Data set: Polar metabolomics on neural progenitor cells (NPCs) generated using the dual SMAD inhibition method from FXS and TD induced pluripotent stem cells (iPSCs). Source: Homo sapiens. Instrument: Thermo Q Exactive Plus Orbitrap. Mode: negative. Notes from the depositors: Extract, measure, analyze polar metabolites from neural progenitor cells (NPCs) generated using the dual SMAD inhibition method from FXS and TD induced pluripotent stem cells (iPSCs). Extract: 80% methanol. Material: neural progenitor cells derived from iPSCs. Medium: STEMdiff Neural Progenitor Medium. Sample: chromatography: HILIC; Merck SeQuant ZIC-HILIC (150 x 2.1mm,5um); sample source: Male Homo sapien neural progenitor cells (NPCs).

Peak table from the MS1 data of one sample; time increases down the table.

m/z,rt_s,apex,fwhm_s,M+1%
138.066,531,8.8e5,10,-
158.046,531,5.9e5,8,-
200.094,531,5.4e5,8,-
174.077,531,4.9e5,7,-
117.020,531,4.8e5,4,-
300.049,531,4.3e5,12,-
162.030,531,3.7e5,7,-
142.040,531,3.6e5,7,-
123.030,531,3.2e5,4,-
148.062,531,3.0e5,7,-
143.035,531,2.8e5,8,-
189.041,531,2.7e5,7,-
94.040,531,2.6e5,8,-
133.026,531,2.6e5,8,-
220.083,531,2.4e5,3,-
72.008,531,2.4e5,50,-
548.192,531,2.4e5,12,-
213.078,531,2.3e5,14,-
172.070,531,2.2e5,8,-
212.057,531,2.2e5,6,-
122.024,531,2.1e5,41,-
246.100,531,2.0e5,14,-
121.059,531,2.0e5,6,-
141.030,531,2.0e5,8,-
158.054,531,1.9e5,7,-
99.055,531,1.9e5,36,-
164.057,531,1.8e5,6,-
164.065,531,1.8e5,8,-
187.098,531,1.7e5,14,-
139.061,531,1.7e5,7,-
126.019,531,1.6e5,13,-
135.038,531,1.6e5,6,-
119.043,531,1.6e5,10,-
108.032,531,1.6e5,7,-
197.083,531,1.6e5,6,-
139.014,531,1.5e5,6,-
137.054,531,1.5e5,6,-
134.054,531,1.5e5,7,-
112.003,531,1.5e5,7,-
136.014,531,1.5e5,7,-
287.050,532,5.4e5,7,12
162.040,532,5.0e5,14,-
176.056,532,3.4e5,16,-
154.011,532,3.2e5,13,-
337.079,532,2.3e5,9,11
301.066,532,1.5e5,13,-
80.964,533,5.8e5,30,-
272.054,533,1.6e5,10,-
334.126,535,8.3e5,9,14
215.067,536,2.4e5,13,-
168.027,536,1.8e5,10,-
103.998,536,1.6e5,45,-
118.050,536,1.5e5,24,-
308.099,538,6.6e5,7,13
328.059,538,2.2e5,11,-
448.005,538,1.4e5,9,-
129.018,539,9.2e5,6,-
468.130,539,3.7e5,7,19
236.077,539,3.0e5,9,-
346.056,539,1.5e5,11,-
170.996,539,1.5e5,14,-
259.022,539,6.3e5,9,-
304.061,539,1.9e5,10,-
190.017,540,1.4e6,20,-
429.058,541,1.0e6,10,11
393.095,541,2.3e5,9,-
506.157,541,1.4e5,10,22
323.029,542,7.4e5,10,10
232.010,542,6.3e5,11,-
415.077,542,1.8e5,9,-
604.131,542,1.7e5,7,-
487.100,542,4.1e5,9,18
288.006,542,1.8e5,7,-
260.023,542,1.6e5,10,-
421.065,543,6.4e5,7,8
192.017,543,4.1e5,10,-
113.023,543,3.6e5,16,-
120.980,543,2.2e5,10,-
443.047,543,1.9e5,7,-
328.981,543,1.5e5,9,17
606.034,544,2.7e5,11,-
606.024,544,2.7e5,11,-
157.013,545,3.2e5,10,-
103.039,545,2.2e5,31,-
93.044,545,2.0e5,24,-
93.008,546,1.2e6,31,-
146.035,546,8.1e5,34,-
133.040,546,7.8e5,21,-
345.023,546,5.7e5,8,9
120.019,546,4.7e5,31,-
156.056,546,4.2e5,21,-
205.072,546,3.9e5,50,-
73.028,546,3.9e5,27,-
193.072,546,3.8e5,34,-
155.035,546,3.0e5,20,-
188.093,546,2.5e5,21,-
97.003,546,2.4e5,26,-
217.073,546,2.3e5,26,-
119.035,546,2.0e5,30,-
113.042,546,2.0e5,20,-
